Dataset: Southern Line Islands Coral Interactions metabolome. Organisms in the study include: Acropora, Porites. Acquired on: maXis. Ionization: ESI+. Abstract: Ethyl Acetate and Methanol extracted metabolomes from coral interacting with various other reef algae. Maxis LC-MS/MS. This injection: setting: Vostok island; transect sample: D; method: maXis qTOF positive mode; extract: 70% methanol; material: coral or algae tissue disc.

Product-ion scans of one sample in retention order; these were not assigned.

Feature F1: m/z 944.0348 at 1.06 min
peak	m/e	norm. int.
1	116.042	999
2	478.040	316
3	739.589	633
4	780.987	766
5	803.677	433
6	827.556	733

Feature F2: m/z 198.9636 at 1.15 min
peak	m/e	norm. int.
1	100.958	500
2	116.928	490
3	116.974	296
4	120.025	416
5	120.947	139
6	122.946	361
7	123.077	287
8	131.025	351
9	134.943	324
10	135.091	351
11	137.090	342
12	138.949	999
13	138.968	555
14	140.016	296
15	140.108	278
16	140.962	500
17	156.970	314
18	158.963	250
19	165.018	259
20	174.975	370

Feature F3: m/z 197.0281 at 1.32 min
peak	m/e	norm. int.
1	92.860	48
2	93.052	254
3	106.995	278
4	120.951	999
5	136.967	190
6	138.952	991
7	140.943	143
8	148.990	254
9	153.075	325
10	156.964	674
11	157.963	238
12	158.969	341
13	166.955	333
14	169.073	278
15	173.026	238
16	173.920	238
17	174.971	658
18	175.067	111
19	176.976	182

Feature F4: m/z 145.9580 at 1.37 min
peak	m/e	norm. int.
1	88.951	231
2	103.968	214
3	106.963	387
4	110.972	156
5	115.062	231
6	117.071	208
7	124.973	248
8	130.952	231
9	133.976	196
10	134.961	191
11	144.100	999
12	144.118	191
13	144.187	92

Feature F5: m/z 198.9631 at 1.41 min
peak	m/e	norm. int.
1	115.978	258
2	120.958	907
3	136.973	325
4	138.950	999
5	138.980	291
6	139.957	383
7	140.957	541
8	150.954	183
9	156.964	366
10	157.959	241
11	158.894	283
12	158.929	250
13	158.966	300
14	174.973	758
15	176.973	350

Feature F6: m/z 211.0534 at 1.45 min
peak	m/e	norm. int.
1	88.934	115
2	115.967	999
3	122.099	730
4	122.947	346
5	122.967	615
6	124.970	884
7	125.986	884
8	131.936	634
9	134.943	749
10	136.943	692
11	138.968	730
12	140.960	845
13	153.965	788
14	156.975	711
15	158.974	615
16	171.115	711
17	182.978	538
18	194.946	653
19	194.988	807
20	196.938	692

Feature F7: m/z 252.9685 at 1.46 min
peak	m/e	norm. int.
1	115.967	327
2	117.928	370
3	131.020	336
4	134.936	284
5	140.960	310
6	150.959	241
7	151.040	327
8	168.927	508
9	168.979	344
10	169.020	293
11	174.964	327
12	183.911	293
13	186.821	388
14	198.924	551
15	199.907	431
16	200.942	362
17	209.003	301
18	212.920	405
19	216.940	612
20	217.933	336
21	218.924	319
22	234.929	740
23	234.951	999
24	235.962	327
25	236.929	258
26	236.957	267
27	238.138	362
28	252.967	215

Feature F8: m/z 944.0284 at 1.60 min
peak	m/e	norm. int.
1	107.961	648
2	725.681	722
3	751.624	352
4	759.190	574
5	769.121	962
6	774.130	758
7	783.746	999
8	819.602	407
9	820.645	555

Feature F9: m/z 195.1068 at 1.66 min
peak	m/e	norm. int.
1	102.859	47
2	115.054	359
3	116.933	304
4	123.042	265
5	138.951	999
6	141.961	289
7	144.058	382
8	155.892	164
9	156.972	320
10	174.974	265
11	176.896	250

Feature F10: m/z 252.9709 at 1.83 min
peak	m/e	norm. int.
1	96.892	46
2	119.957	366
3	133.102	343
4	134.941	328
5	138.965	267
6	145.161	160
7	153.970	290
8	158.934	328
9	161.129	267
10	165.900	290
11	182.932	374
12	186.919	587
13	194.852	282
14	194.910	732
15	196.919	214
16	197.917	374
17	198.931	526
18	205.907	320
19	208.255	458
20	214.894	305
21	216.941	999
22	234.944	686
23	235.962	305
24	236.947	244

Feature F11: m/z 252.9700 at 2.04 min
peak	m/e	norm. int.
1	78.887	50
2	116.929	294
3	120.951	361
4	136.929	420
5	140.920	311
6	146.917	479
7	152.939	437
8	158.926	369
9	179.146	319
10	194.910	269
11	196.922	319
12	198.929	999
13	199.048	126
14	199.154	109
15	199.926	210
16	200.933	294
17	201.060	118
18	201.989	176
19	208.940	453
20	216.937	680
21	217.862	269
22	217.927	327
23	234.950	579
24	235.956	277

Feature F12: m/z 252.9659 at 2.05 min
peak	m/e	norm. int.
1	121.096	324
2	136.946	324
3	163.918	314
4	178.914	213
5	180.921	296
6	186.041	268
7	194.944	305
8	195.909	240
9	198.928	999
10	199.809	204
11	199.925	444
12	200.246	370
13	200.923	435
14	200.984	342
15	201.103	130
16	201.877	176
17	205.910	361
18	208.922	481
19	216.933	721
20	217.936	379
21	228.853	389
22	228.997	324
23	234.950	796
24	235.944	296
25	236.054	296

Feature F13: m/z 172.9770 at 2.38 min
peak	m/e	norm. int.
1	90.905	277
2	97.957	384
3	99.929	285
4	116.928	598
5	120.943	348
6	134.940	366
7	134.982	125
8	135.979	464
9	138.950	490
10	139.953	321
11	153.075	107
12	156.960	999

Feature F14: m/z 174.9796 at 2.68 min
peak	m/e	norm. int.
1	46.924	208
2	48.937	203
3	60.035	221
4	76.927	195
5	92.898	156
6	111.031	199
7	116.976	290
8	118.933	212
9	119.067	151
10	120.948	169
11	121.941	125
12	122.947	173
13	132.900	138
14	138.950	402
15	139.962	177
16	140.954	333
17	145.034	169
18	147.091	91
19	148.956	99
20	152.944	138
21	156.960	999
22	158.961	186
23	159.006	87
24	159.987	208
25	160.105	121
26	172.961	117

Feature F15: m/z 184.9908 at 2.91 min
peak	m/e	norm. int.
1	49.018	285
2	97.973	419
3	98.961	999
4	100.930	294
5	100.952	241
6	101.951	348
7	106.963	392
8	109.023	428
9	116.927	277
10	116.970	384
11	118.965	366
12	119.940	473
13	120.949	482
14	124.975	428
15	129.895	348
16	130.950	348
17	132.964	419
18	133.070	339
19	138.960	330
20	148.966	303
21	156.970	294

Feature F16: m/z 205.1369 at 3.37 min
peak	m/e	norm. int.
1	97.963	999
2	102.966	574
3	105.069	935
4	116.977	850
5	120.952	786
6	136.971	829
7	142.983	872
8	156.960	914
9	160.068	680
10	166.957	957
11	166.980	893
12	172.109	701
13	176.976	574

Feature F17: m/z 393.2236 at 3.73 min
peak	m/e	norm. int.
1	127.084	750
2	129.103	999
3	130.050	559
4	149.019	573
5	153.065	734
6	164.924	588
7	186.009	514
8	192.048	632
9	215.075	647
10	222.060	588
11	229.073	647
12	269.075	617
13	269.928	573
14	291.898	588
15	293.072	544
16	300.195	706
17	310.858	573
18	315.179	750
19	317.093	588
20	318.840	573
21	318.883	632
22	321.885	676
23	329.894	661
24	330.991	794
25	354.905	617
26	366.338	676
27	382.879	603
28	383.109	632

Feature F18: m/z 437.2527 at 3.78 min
peak	m/e	norm. int.
1	157.100	614
2	167.129	543
3	191.086	596
4	199.022	614
5	200.141	561
6	225.051	947
7	238.147	596
8	239.232	649
9	248.924	631
10	253.137	806
11	254.876	508
12	254.920	631
13	262.030	666
14	268.057	561
15	278.912	999
16	314.087	841
17	319.856	596
18	323.161	771
19	323.891	526
20	333.879	718
21	341.071	526
22	342.852	771
23	347.185	596
24	355.111	823
25	364.390	526
26	380.864	491
27	398.862	894
28	435.248	649

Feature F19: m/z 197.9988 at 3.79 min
peak	m/e	norm. int.
1	92.998	277
2	106.991	400
3	107.045	115
4	113.940	100
5	125.002	330
6	128.951	338
7	134.934	123
8	135.960	307
9	138.960	999
10	140.948	223
11	154.987	415
12	155.016	315
13	156.960	246
14	156.976	353
15	158.973	507
16	161.982	192
17	166.903	246
18	174.971	645
19	175.082	138
20	176.978	300
21	177.026	184
22	177.981	277
23	178.988	108
24	179.975	361
25	185.971	377

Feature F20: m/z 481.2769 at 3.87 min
peak	m/e	norm. int.
1	171.019	566
2	185.984	616
3	186.123	550
4	248.049	633
5	250.160	550
6	258.162	550
7	269.009	583
8	295.113	633
9	301.914	783
10	305.108	649
11	312.836	566
12	316.168	999
13	327.044	899
14	350.873	550
15	358.362	732
16	361.114	583
17	386.086	583
18	391.419	966
19	400.827	783
20	408.116	649
21	412.325	799
22	421.461	649
23	434.148	716
24	440.333	649
25	442.172	566
26	448.510	599
27	465.152	716
28	478.228	766

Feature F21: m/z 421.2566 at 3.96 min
peak	m/e	norm. int.
1	129.062	908
2	164.913	654
3	172.004	726
4	180.130	817
5	181.905	744
6	192.078	744
7	224.916	690
8	226.112	744
9	240.882	654
10	255.041	781
11	272.974	781
12	285.704	890
13	294.211	854
14	299.175	872
15	306.933	599
16	308.885	854
17	313.361	999
18	320.330	654
19	325.060	599
20	333.010	817
21	361.020	599
22	370.348	817
23	372.900	817
24	373.261	636
25	376.213	708
26	378.072	618
27	379.753	781
28	419.224	708

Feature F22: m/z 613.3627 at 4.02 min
peak	m/e	norm. int.
1	140.139	787
2	159.062	942
3	168.085	692
4	234.076	653
5	267.110	442
6	279.082	730
7	280.850	288
8	300.847	864
9	303.127	711
10	310.058	999
11	313.161	826
12	327.260	749
13	346.077	768
14	412.180	730
15	443.107	557
16	459.789	461
17	469.170	711
18	471.100	192
19	504.455	442
20	523.082	999
21	530.276	250
22	536.145	365
23	554.344	884
24	606.057	519

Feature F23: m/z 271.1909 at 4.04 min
peak	m/e	norm. int.
1	108.087	405
2	155.885	293
3	164.145	301
4	169.904	387
5	171.100	456
6	173.889	413
7	180.077	336
8	182.935	310
9	183.951	431
10	184.109	628
11	185.119	714
12	186.120	284
13	186.995	362
14	196.108	586
15	198.131	809
16	199.135	508
17	210.072	448
18	210.121	284
19	213.161	396
20	214.101	405
21	221.935	362
22	226.127	396
23	226.156	336
24	227.161	999
25	231.105	327
26	238.058	534
27	254.158	284
28	256.062	301

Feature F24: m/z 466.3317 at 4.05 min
peak	m/e	norm. int.
1	109.102	635
2	142.066	853
3	158.079	726
4	159.112	654
5	223.129	672
6	225.122	745
7	227.151	635
8	227.182	945
9	243.860	763
10	250.131	853
11	253.188	672
12	276.081	690
13	285.882	999
14	314.341	799
15	327.963	781
16	333.090	835
17	333.824	890
18	337.244	945
19	338.993	835
20	369.101	654
21	369.866	654
22	403.838	853
23	408.101	763
24	413.668	908
25	414.876	999
26	417.116	690
27	453.223	654
28	466.325	708

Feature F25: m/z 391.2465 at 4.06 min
peak	m/e	norm. int.
1	149.026	882
2	183.148	608
3	188.028	901
4	196.916	725
5	200.880	509
6	208.112	568
7	250.047	999
8	251.099	353
9	256.053	705
10	256.148	666
11	285.846	823
12	292.912	666
13	293.174	980
14	296.167	686
15	297.161	744
16	307.941	862
17	310.156	490
18	312.907	666
19	313.196	862
20	313.823	804
21	316.849	725
22	327.883	744
23	329.153	353
24	331.124	666
25	346.111	725
26	349.098	744
27	389.202	509
28	389.300	529

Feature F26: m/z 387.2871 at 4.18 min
peak	m/e	norm. int.
1	178.118	243
2	179.123	51
3	205.130	999
4	206.133	153

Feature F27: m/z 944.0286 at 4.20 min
peak	m/e	norm. int.
1	136.073	884
2	196.077	999
3	205.131	769
4	244.100	288
5	533.084	749
6	566.415	115
7	652.294	691
8	729.111	500
9	752.606	595
10	775.753	576
11	806.594	615
12	832.668	749
13	861.457	595
14	864.521	595

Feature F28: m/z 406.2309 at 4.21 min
peak	m/e	norm. int.
1	114.065	749
2	133.088	849
3	134.089	616
4	166.089	699
5	171.188	599
6	222.105	799
7	223.141	683
8	225.054	999
9	231.020	799
10	241.918	683
11	251.030	716
12	258.738	549
13	303.074	549
14	308.854	632
15	308.948	699
16	317.033	632
17	319.878	583
18	326.087	666
19	329.225	816
20	339.217	632
21	347.894	649
22	359.860	583
23	366.787	583
24	368.902	849
25	369.694	749
26	385.387	699
27	389.147	732
28	397.900	732

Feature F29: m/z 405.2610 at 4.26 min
peak	m/e	norm. int.
1	150.065	730
2	153.057	845
3	159.044	788
4	191.023	557
5	197.075	615
6	205.057	711
7	216.947	231
8	235.907	634
9	250.957	750
10	252.897	826
11	257.910	576
12	271.204	480
13	275.165	461
14	298.016	557
15	306.849	615
16	307.142	845
17	317.192	461
18	321.210	826
19	324.224	788
20	330.885	999
21	331.385	884
22	340.391	826
23	346.055	634
24	346.081	500
25	354.942	769
26	355.898	922
27	356.864	961
28	403.238	634

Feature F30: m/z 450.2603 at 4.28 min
peak	m/e	norm. int.
1	133.084	599
2	135.098	832
3	188.106	949
4	205.134	616
5	211.051	599
6	294.761	999
7	301.898	783
8	317.139	666
9	320.234	633
10	322.743	732
11	322.922	633
12	333.915	916
13	351.329	583
14	358.883	882
15	360.812	699
16	394.834	732
17	395.083	882
18	396.045	965
19	396.806	699
20	396.867	882
21	408.149	566
22	412.281	699
23	414.297	566
24	416.853	583
25	420.212	666
26	437.244	649
27	447.224	649
28	447.732	616

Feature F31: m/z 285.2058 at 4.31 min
peak	m/e	norm. int.
1	96.087	697
2	140.144	886
3	160.953	830
4	162.860	735
5	169.083	697
6	199.131	848
7	200.888	679
8	204.006	848
9	205.122	585
10	209.069	641
11	209.948	660
12	210.121	867
13	210.881	660
14	211.083	830
15	214.868	622
16	225.111	679
17	226.154	471
18	231.913	565
19	233.897	641
20	240.089	603
21	240.172	565
22	242.926	999
23	247.103	905
24	251.907	717
25	260.907	830
26	261.248	754
27	269.095	509
28	272.054	547

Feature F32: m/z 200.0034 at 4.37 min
peak	m/e	norm. int.
1	50.978	321
2	105.971	285
3	106.995	385
4	109.100	371
5	114.956	285
6	116.977	549
7	130.961	314
8	138.912	307
9	138.951	657
10	139.109	314
11	139.950	228
12	140.960	999
13	141.017	278
14	152.954	357
15	156.084	314
16	156.962	478
17	157.959	335
18	160.945	364
19	167.907	235
20	174.980	564
21	176.977	464
22	177.005	235
23	177.954	321
24	179.988	285
25	181.986	221
26	184.965	264
27	188.985	243
28	197.006	278

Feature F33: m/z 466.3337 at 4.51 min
peak	m/e	norm. int.
1	125.091	286
2	158.081	596
3	175.146	280
4	177.127	263
5	199.149	269
6	210.107	269
7	213.183	280
8	215.136	269
9	218.169	280
10	227.177	275
11	237.166	269
12	245.196	280
13	250.176	286
14	319.244	269
15	336.846	292
16	337.257	999
17	337.297	310
18	338.256	356
19	347.379	286
20	348.340	263
21	353.093	269
22	356.685	280
23	401.921	292
24	412.283	666
25	413.297	654
26	452.060	327
27	463.291	450
28	464.248	275

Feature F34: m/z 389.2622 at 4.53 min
peak	m/e	norm. int.
1	120.984	806
2	121.030	473
3	140.148	683
4	143.085	946
5	149.022	841
6	180.109	561
7	189.119	964
8	190.850	649
9	195.089	701
10	195.918	596
11	212.848	614
12	223.058	438
13	233.085	999
14	274.915	701
15	279.115	543
16	279.185	578
17	307.146	666
18	315.356	771
19	320.117	701
20	320.915	631
21	325.362	841
22	327.124	614
23	333.192	543
24	351.863	561
25	357.911	473
26	363.286	596
27	369.710	543
28	371.204	789

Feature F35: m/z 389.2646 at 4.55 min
peak	m/e	norm. int.
1	109.023	714
2	131.005	539
3	133.086	650
4	143.975	809
5	149.024	587
6	151.008	587
7	154.932	539
8	166.086	523
9	192.023	682
10	212.032	603
11	249.075	587
12	250.929	682
13	252.065	682
14	256.830	555
15	266.879	523
16	282.882	507
17	295.865	730
18	304.142	555
19	309.823	507
20	312.041	666
21	314.913	999
22	325.222	523
23	331.849	635
24	332.092	698
25	350.229	539
26	356.225	619
27	360.887	587
28	387.249	650

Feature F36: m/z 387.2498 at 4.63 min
peak	m/e	norm. int.
1	105.069	442
2	149.021	461
3	149.089	211
4	171.097	634
5	174.054	768
6	174.099	999
7	215.089	365
8	222.137	692
9	225.040	807
10	233.076	768
11	234.875	500
12	240.913	999
13	243.885	423
14	246.103	788
15	261.879	711
16	263.101	922
17	277.186	845
18	288.913	461
19	300.889	749
20	301.120	826
21	328.190	576
22	328.886	941
23	335.047	768
24	367.390	288
25	377.910	845

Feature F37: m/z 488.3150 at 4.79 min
peak	m/e	norm. int.
1	98.067	809
2	225.075	730
3	267.002	587
4	283.083	634
5	323.802	666
6	326.008	555
7	334.854	825
8	335.269	777
9	337.174	587
10	337.251	761
11	352.139	714
12	353.167	603
13	367.863	840
14	374.058	761
15	375.167	555
16	388.786	555
17	404.338	746
18	410.841	999
19	413.300	714
20	428.864	746
21	429.854	587
22	434.248	571
23	435.260	650
24	446.145	698
25	446.847	555
26	454.232	571
27	470.278	856
28	470.330	761

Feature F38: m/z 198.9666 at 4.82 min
peak	m/e	norm. int.
1	78.937	328
2	98.990	375
3	103.986	297
4	105.948	445
5	114.091	172
6	120.949	741
7	122.950	281
8	123.947	250
9	138.946	780
10	138.964	687
11	140.958	593
12	152.954	390
13	153.965	304
14	156.079	359
15	156.964	304
16	157.962	375
17	158.968	265
18	174.970	999
19	175.980	367
20	176.902	242
21	176.980	382
22	181.989	148
23	187.069	234
24	197.073	109

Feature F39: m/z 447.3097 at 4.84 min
peak	m/e	norm. int.
1	107.088	672
2	111.048	948
3	125.024	620
4	140.146	655
5	183.124	793
6	196.916	758
7	213.167	775
8	221.112	999
9	230.932	827
10	232.171	689
11	241.065	724
12	281.190	620
13	283.833	603
14	287.210	689
15	293.232	793
16	316.824	758
17	318.896	707
18	323.100	758
19	323.372	637
20	339.811	827
21	344.354	689
22	356.906	637
23	357.007	775
24	362.849	741
25	373.169	620
26	375.815	637
27	389.897	724
28	391.809	930

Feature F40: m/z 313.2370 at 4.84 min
peak	m/e	norm. int.
1	109.087	547
2	111.050	505
3	123.044	421
4	140.984	400
5	163.071	494
6	167.067	547
7	174.088	400
8	184.105	431
9	193.109	410
10	197.120	336
11	198.086	389
12	198.122	431
13	222.891	442
14	225.140	347
15	240.180	463
16	242.935	452
17	250.160	999
18	252.865	473
19	252.890	358
20	254.177	410
21	255.210	463
22	268.201	736
23	269.222	473
24	277.903	589
25	290.783	389
26	291.109	421
27	294.921	494
28	307.135	484

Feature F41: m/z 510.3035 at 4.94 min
peak	m/e	norm. int.
1	121.100	674
2	150.009	425
3	157.087	300
4	191.111	550
5	247.927	500
6	279.115	512
7	309.126	487
8	323.147	487
9	329.395	537
10	333.141	474
11	341.214	449
12	359.871	624
13	370.065	550
14	389.367	637
15	390.833	474
16	391.345	637
17	402.902	400
18	410.045	550
19	428.860	437
20	454.792	262
21	456.802	375
22	467.387	562
23	474.268	462
24	477.310	474
25	484.801	425
26	507.261	574
27	507.799	400
28	508.268	999

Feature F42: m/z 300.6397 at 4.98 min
peak	m/e	norm. int.
1	140.143	999
2	155.108	423
3	160.115	400
4	171.111	540
5	172.927	517
6	190.018	411
7	196.093	787
8	198.122	376
9	201.032	388
10	205.995	376
11	211.109	540
12	212.987	388
13	215.898	458
14	222.134	482
15	230.934	423
16	231.068	388
17	234.893	470
18	248.946	458
19	252.109	458
20	253.137	447
21	254.126	458
22	260.919	905
23	262.910	470
24	274.067	552
25	281.180	635
26	282.152	411
27	282.189	552
28	284.988	388

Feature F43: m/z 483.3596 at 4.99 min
peak	m/e	norm. int.
1	155.105	267
2	179.074	253
3	191.103	267
4	201.086	335
5	209.104	287
6	209.135	342
7	214.092	301
8	221.106	246
9	227.141	561
10	235.097	301
11	238.829	253
12	254.177	294
13	269.212	253
14	281.220	267
15	293.218	253
16	299.940	322
17	311.040	253
18	318.210	301
19	319.239	547
20	337.251	780
21	337.278	301
22	366.837	253
23	370.230	315
24	374.809	287
25	387.323	253
26	412.285	999
27	422.835	308
28	454.143	253

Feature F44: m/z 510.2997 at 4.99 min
peak	m/e	norm. int.
1	121.098	610
2	136.074	812
3	140.066	846
4	217.085	745
5	243.177	474
6	270.117	508
7	282.186	863
8	285.287	660
9	294.122	694
10	311.251	542
11	340.072	999
12	341.383	525
13	369.112	626
14	374.886	694
15	397.848	762
16	399.856	796
17	417.246	542
18	425.064	525
19	428.811	542
20	444.167	474
21	444.758	779
22	457.244	745
23	467.959	610
24	473.309	508
25	481.101	491
26	486.771	508
27	507.306	779
28	508.275	474

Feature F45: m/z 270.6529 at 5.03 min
peak	m/e	norm. int.
1	95.081	549
2	113.984	999
3	123.113	949
4	125.097	562
5	150.048	462
6	154.996	587
7	166.939	487
8	179.079	475
9	180.071	524
10	188.148	487
11	206.018	487
12	206.115	524
13	207.117	450
14	215.115	749
15	216.138	500
16	231.138	549
17	232.942	662
18	235.131	524
19	235.189	500
20	244.933	575
21	247.163	512
22	253.115	462
23	253.144	674
24	261.930	524
25	262.059	500

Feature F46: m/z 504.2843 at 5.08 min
peak	m/e	norm. int.
1	144.080	545
2	167.088	571
3	248.083	532
4	261.110	661
5	262.104	700
6	263.149	402
7	267.110	415
8	276.819	467
9	277.173	454
10	280.183	532
11	288.088	428
12	306.989	636
13	325.125	441
14	340.824	661
15	349.284	454
16	352.890	441
17	356.891	532
18	363.323	558
19	374.805	441
20	402.136	532
21	412.851	597
22	420.171	467
23	432.280	688
24	470.244	545
25	486.243	506
26	487.254	999
27	487.307	571
28	492.302	454

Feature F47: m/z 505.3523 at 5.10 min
peak	m/e	norm. int.
1	61.949	603
2	132.980	706
3	149.136	793
4	184.157	672
5	225.114	827
6	226.951	551
7	252.135	655
8	266.162	741
9	276.865	551
10	279.148	689
11	291.802	896
12	293.024	586
13	311.072	620
14	321.903	638
15	323.183	706
16	334.359	655
17	339.114	551
18	362.049	930
19	409.090	965
20	416.803	620
21	418.101	999
22	419.062	586
23	430.288	551
24	447.226	706
25	447.542	844
26	465.384	758
27	472.253	603
28	502.369	689

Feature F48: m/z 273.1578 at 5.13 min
peak	m/e	norm. int.
1	105.006	533
2	105.067	999
3	157.097	579
4	158.082	658
5	190.086	726
6	193.089	556
7	197.105	693
8	205.138	658
9	206.110	613
10	210.118	602
11	218.088	579
12	222.128	602
13	226.121	999
14	234.951	897
15	244.127	931

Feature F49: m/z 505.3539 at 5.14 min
peak	m/e	norm. int.
1	172.106	507
2	213.161	579
3	227.062	651
4	239.100	536
5	241.194	478
6	250.179	463
7	277.178	709
8	290.875	492
9	291.116	637
10	295.144	608
11	311.040	434
12	319.219	550
13	341.873	405
14	353.163	536
15	357.681	521
16	371.951	999
17	377.828	478
18	400.107	622
19	401.019	492
20	405.708	680
21	430.296	550
22	442.838	507
23	447.512	579
24	486.235	579
25	486.278	883
26	488.248	550
27	499.451	449
28	503.650	478

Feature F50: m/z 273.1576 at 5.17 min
peak	m/e	norm. int.
1	135.990	344
2	145.976	344
3	158.012	364
4	159.112	419
5	170.075	378
6	199.062	351
7	204.122	621
8	205.085	378
9	211.141	358
10	216.943	344
11	222.133	358
12	224.126	425
13	227.131	351
14	235.130	594
15	237.119	378
16	244.131	911
17	253.137	999
18	273.157	459

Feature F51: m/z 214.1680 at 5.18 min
peak	m/e	norm. int.
1	105.069	288
2	122.077	508
3	133.114	212
4	141.074	660
5	144.819	51
6	145.096	415
7	151.060	347
8	156.079	330
9	157.105	398
10	158.077	262
11	163.147	339
12	166.076	237
13	171.104	999
14	172.109	288
15	176.000	212
16	178.074	254
17	185.117	381
18	187.099	423
19	191.089	313
20	196.130	364
21	198.128	398
22	199.135	347
23	203.095	296
24	211.147	381
25	214.166	364
